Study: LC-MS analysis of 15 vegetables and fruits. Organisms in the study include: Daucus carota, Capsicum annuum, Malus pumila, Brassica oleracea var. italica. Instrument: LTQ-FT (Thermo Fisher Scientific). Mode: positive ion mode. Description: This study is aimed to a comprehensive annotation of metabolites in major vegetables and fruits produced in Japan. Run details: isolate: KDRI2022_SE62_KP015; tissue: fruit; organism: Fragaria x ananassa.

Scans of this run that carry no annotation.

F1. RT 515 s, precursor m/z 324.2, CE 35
307.1 = 626
288.9 = 1251
269.2 = 10000
268.2 = 6572

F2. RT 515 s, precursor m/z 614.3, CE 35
592.7 = 8311
573.0 = 8271
570.5 = 6021
569.1 = 10000
554.9 = 6968
353.4 = 5796
324.5 = 4773
307.5 = 7046
265.0 = 4824
218.9 = 6572

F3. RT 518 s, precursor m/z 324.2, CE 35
268.2 = 10000

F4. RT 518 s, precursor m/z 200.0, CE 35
158.8 = 10000

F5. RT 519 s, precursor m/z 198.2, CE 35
179.9 = 3896
121.0 = 5835
114.1 = 3865
106.9 = 5654
96.9 = 9971
94.9 = 4985
92.9 = 4021
82.8 = 10000
80.9 = 4617
68.9 = 5127

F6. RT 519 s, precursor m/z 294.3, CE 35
276.0 = 551
249.0 = 10000

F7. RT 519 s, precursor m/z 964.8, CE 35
928.8 = 7876
921.3 = 10000

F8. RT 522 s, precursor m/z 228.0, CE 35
210.1 = 467
186.9 = 10000

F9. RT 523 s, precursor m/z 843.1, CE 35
842.5 = 10000

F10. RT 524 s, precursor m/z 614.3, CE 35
597.7 = 1608
597.0 = 7407
595.6 = 10000
585.9 = 2551
584.2 = 5059
572.4 = 7305
570.5 = 1490
550.4 = 9976
473.4 = 3472
314.0 = 1368

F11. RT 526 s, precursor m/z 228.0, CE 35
210.1 = 657
186.8 = 10000

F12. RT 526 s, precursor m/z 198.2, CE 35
180.0 = 4741
121.0 = 5166
111.0 = 3245
106.9 = 5322
99.9 = 2952
96.9 = 6445
95.0 = 4736
93.0 = 4016
82.9 = 10000
68.9 = 4099

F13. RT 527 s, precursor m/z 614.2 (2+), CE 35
944.5 = 1281
905.6 = 10000
887.6 = 3416
595.8 = 4841
573.4 = 1783
568.2 = 2173
546.8 = 2375
537.5 = 5869
488.5 = 2869
434.2 = 1302

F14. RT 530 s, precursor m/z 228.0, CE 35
210.1 = 523
209.2 = 409
186.9 = 10000

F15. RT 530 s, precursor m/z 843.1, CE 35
831.9 = 2781
824.6 = 10000
806.4 = 3108
746.9 = 8135
688.8 = 6323

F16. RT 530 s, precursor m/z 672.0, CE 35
627.6 = 5796
615.9 = 3198
599.9 = 10000
587.8 = 1088
535.2 = 3113

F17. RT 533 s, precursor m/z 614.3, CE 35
597.3 = 3838
596.6 = 10000
577.9 = 2006
489.0 = 1797
481.5 = 971
454.0 = 1188
399.2 = 1117
356.2 = 1519

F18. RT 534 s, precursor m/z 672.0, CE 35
641.7 = 2959
591.0 = 6357
538.7 = 10000

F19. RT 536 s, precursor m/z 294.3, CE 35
276.1 = 809
249.0 = 10000

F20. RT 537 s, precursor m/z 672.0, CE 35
654.1 = 10000
635.9 = 8481
625.8 = 9941
596.0 = 5269
473.4 = 6221
311.5 = 2847
263.3 = 3428
236.9 = 1520

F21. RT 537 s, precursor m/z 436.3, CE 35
419.0 = 1027
418.0 = 714
391.2 = 10000
390.3 = 2130

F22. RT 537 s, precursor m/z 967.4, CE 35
956.0 = 10000

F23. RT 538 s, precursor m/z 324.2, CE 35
307.0 = 505
288.9 = 1122
269.1 = 10000
268.2 = 6709
212.3 = 437

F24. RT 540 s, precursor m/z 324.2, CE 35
268.1 = 10000

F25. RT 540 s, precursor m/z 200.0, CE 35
182.0 = 631
158.8 = 10000

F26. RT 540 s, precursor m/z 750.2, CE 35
750.5 = 6392
731.7 = 2091
714.2 = 7920
704.4 = 10000
675.7 = 4678
669.8 = 5830
423.0 = 8613

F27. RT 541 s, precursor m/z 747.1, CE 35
701.9 = 2288
699.9 = 4609
661.7 = 3013
654.9 = 3289
588.2 = 10000
330.9 = 5474

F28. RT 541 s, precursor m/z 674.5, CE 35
656.7 = 10000
649.0 = 1156
628.4 = 1851
422.5 = 3093

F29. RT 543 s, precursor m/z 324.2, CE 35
268.1 = 10000

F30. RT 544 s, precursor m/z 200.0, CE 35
182.0 = 433
158.9 = 10000

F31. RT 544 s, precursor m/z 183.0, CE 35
141.8 = 10000

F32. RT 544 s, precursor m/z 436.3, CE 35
418.0 = 440
391.1 = 10000
390.2 = 682

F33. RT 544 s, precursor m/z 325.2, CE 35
307.1 = 623
288.9 = 1096
269.2 = 10000
268.2 = 8540

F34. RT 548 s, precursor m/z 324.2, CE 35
268.1 = 10000

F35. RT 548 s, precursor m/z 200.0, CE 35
182.1 = 509
158.8 = 10000

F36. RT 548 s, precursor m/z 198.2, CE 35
180.1 = 4172
121.0 = 6807
106.9 = 5635
100.0 = 4595
96.9 = 9014
94.9 = 5762
92.9 = 5786
82.9 = 10000
80.8 = 4475
68.8 = 4524

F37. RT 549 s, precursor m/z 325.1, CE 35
269.2 = 2389
268.1 = 10000

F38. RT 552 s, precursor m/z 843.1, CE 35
823.8 = 6948
800.5 = 1875
773.0 = 10000
753.0 = 6348
246.2 = 2042

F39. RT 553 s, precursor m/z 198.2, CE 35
180.0 = 3586
121.0 = 4543
111.0 = 3367
106.9 = 5503
96.9 = 10000
94.9 = 4058
93.0 = 4011
82.9 = 8164
80.9 = 5024
68.9 = 3879

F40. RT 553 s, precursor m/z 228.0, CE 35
210.1 = 533
186.9 = 10000

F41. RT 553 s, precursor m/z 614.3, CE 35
583.7 = 2888
573.7 = 5962
555.1 = 4409
526.6 = 5132
501.8 = 1583
483.5 = 2542
307.2 = 10000
177.1 = 3999

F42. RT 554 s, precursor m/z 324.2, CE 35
307.0 = 610
288.9 = 1002
269.2 = 10000
268.1 = 6401

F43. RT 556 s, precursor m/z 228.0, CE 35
210.1 = 568
186.9 = 10000

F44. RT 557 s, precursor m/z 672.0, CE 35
523.1 = 10000
415.5 = 6475
401.0 = 1975
235.2 = 7026

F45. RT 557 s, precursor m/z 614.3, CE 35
605.7 = 7363
596.4 = 4453
569.1 = 1841
473.5 = 7437
411.3 = 7427
305.5 = 2927
282.9 = 10000

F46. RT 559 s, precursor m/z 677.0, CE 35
657.5 = 4153
653.4 = 4397
644.3 = 1450
630.7 = 3423
605.0 = 10000
542.0 = 1600
301.3 = 1536

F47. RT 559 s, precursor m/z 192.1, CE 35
179.6 = 2172
177.0 = 1813
174.0 = 7573
171.5 = 2433
170.9 = 1968
163.9 = 10000
156.1 = 1844
150.8 = 9487
147.2 = 2072
96.0 = 2434

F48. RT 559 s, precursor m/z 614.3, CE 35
601.0 = 2837
597.1 = 3684
594.9 = 6587
586.9 = 7612
578.5 = 4846
567.7 = 8115
415.1 = 10000
381.3 = 3369
362.9 = 3499
235.7 = 4397

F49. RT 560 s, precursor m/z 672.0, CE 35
653.1 = 1742
644.8 = 1803
625.7 = 1410
624.8 = 10000
415.1 = 895
365.5 = 1020
363.6 = 1589
349.4 = 1589
287.9 = 2786

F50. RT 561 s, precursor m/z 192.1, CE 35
179.8 = 1639
174.1 = 3379
171.5 = 3281
170.8 = 5605
168.5 = 1722
164.0 = 8896
156.1 = 3943
150.9 = 10000
119.0 = 2272
83.9 = 1688

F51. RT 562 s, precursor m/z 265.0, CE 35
241.8 = 1901
223.9 = 10000

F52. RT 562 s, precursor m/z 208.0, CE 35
190.0 = 5493
187.6 = 1227
187.0 = 2142
184.9 = 1930
180.0 = 4285
166.9 = 10000
162.0 = 2983
152.1 = 2842
150.9 = 2417
89.9 = 1186

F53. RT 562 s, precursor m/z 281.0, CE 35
265.0 = 2408
263.0 = 1025
239.8 = 10000
235.1 = 405

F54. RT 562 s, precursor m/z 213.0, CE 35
195.0 = 9160
192.5 = 2119
185.1 = 2156
183.0 = 3066
177.0 = 848
172.0 = 1373
171.1 = 1151
169.0 = 1124
166.9 = 10000
148.9 = 2800

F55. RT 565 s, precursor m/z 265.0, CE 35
241.8 = 2028
223.9 = 10000

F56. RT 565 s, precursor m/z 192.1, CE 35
174.0 = 4189
171.3 = 4421
168.8 = 2805
164.0 = 10000
156.2 = 8081
150.9 = 4573
150.0 = 2852
146.0 = 3042
119.0 = 2368
83.9 = 4673

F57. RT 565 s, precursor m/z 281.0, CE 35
265.1 = 1284
263.0 = 1006
257.7 = 506
239.8 = 10000

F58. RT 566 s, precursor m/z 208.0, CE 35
196.1 = 925
190.0 = 5312
187.3 = 1298
185.0 = 1987
180.0 = 5239
167.0 = 10000
164.9 = 1254
164.0 = 2686
161.9 = 2472
134.1 = 1360

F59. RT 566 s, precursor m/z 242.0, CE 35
241.7 = 888
223.9 = 10000
218.8 = 837
214.1 = 472
200.9 = 7251
200.1 = 625
195.9 = 1361
182.9 = 3054

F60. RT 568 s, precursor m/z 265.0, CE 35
241.8 = 1711
223.9 = 10000
